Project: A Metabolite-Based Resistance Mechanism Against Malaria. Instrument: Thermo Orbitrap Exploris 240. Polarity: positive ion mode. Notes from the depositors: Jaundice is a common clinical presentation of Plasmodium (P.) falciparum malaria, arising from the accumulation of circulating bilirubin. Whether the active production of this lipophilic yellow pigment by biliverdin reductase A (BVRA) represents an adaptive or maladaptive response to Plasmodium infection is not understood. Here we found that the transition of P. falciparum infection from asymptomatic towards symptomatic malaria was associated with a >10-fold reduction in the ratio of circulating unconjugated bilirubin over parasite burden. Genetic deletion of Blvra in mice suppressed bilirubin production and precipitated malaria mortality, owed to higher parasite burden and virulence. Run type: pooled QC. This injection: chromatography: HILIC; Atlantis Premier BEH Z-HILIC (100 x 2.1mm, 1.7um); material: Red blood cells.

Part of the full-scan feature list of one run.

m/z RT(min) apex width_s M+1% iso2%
802.732 16.29 1.1e5 6 - -
889.116 16.30 3.1e5 8 - -
805.424 16.30 2.4e5 14 - -
754.599 16.30 2.1e5 11 97 -
846.604 16.30 2.1e5 6 - -
759.897 16.30 1.7e5 8 - -
838.051 16.32 4.4e5 8 - -
798.998 16.32 4.0e5 10 - -
843.110 16.32 3.5e5 6 - -
892.938 16.32 3.4e5 31 - -
888.411 16.32 2.2e5 17 - -
813.267 16.32 2.0e5 6 - -
892.527 16.32 1.7e5 9 - -
800.523 16.32 1.6e5 16 - -
840.944 16.33 6.0e5 9 - -
846.997 16.33 5.0e5 9 - -
838.664 16.33 4.9e5 4 - -
796.368 16.33 4.9e5 25 - -
721.049 16.33 3.7e5 16 - -
887.466 16.33 3.7e5 5 - -
837.385 16.33 3.0e5 6 - -
888.702 16.33 2.9e5 8 - -
842.944 16.33 2.6e5 18 - -
762.147 16.33 2.5e5 9 - -
896.820 16.33 2.4e5 23 - -
762.299 16.33 2.4e5 11 - -
885.798 16.33 2.3e5 6 - -
889.470 16.33 2.3e5 8 - -
754.950 16.33 2.3e5 6 - -
893.701 16.33 2.2e5 25 - -
892.704 16.33 1.4e5 11 - -
892.587 16.33 1.4e5 9 - -
858.114 16.35 2.7e5 6 - -
762.348 16.35 2.6e5 6 - -
805.309 16.35 1.7e5 6 - -
839.889 16.35 1.7e5 9 - -
804.630 16.35 1.6e5 10 - -
887.115 16.35 1.4e5 11 - -
813.109 16.36 4.2e5 7 - -
799.735 16.36 2.6e5 61 - -
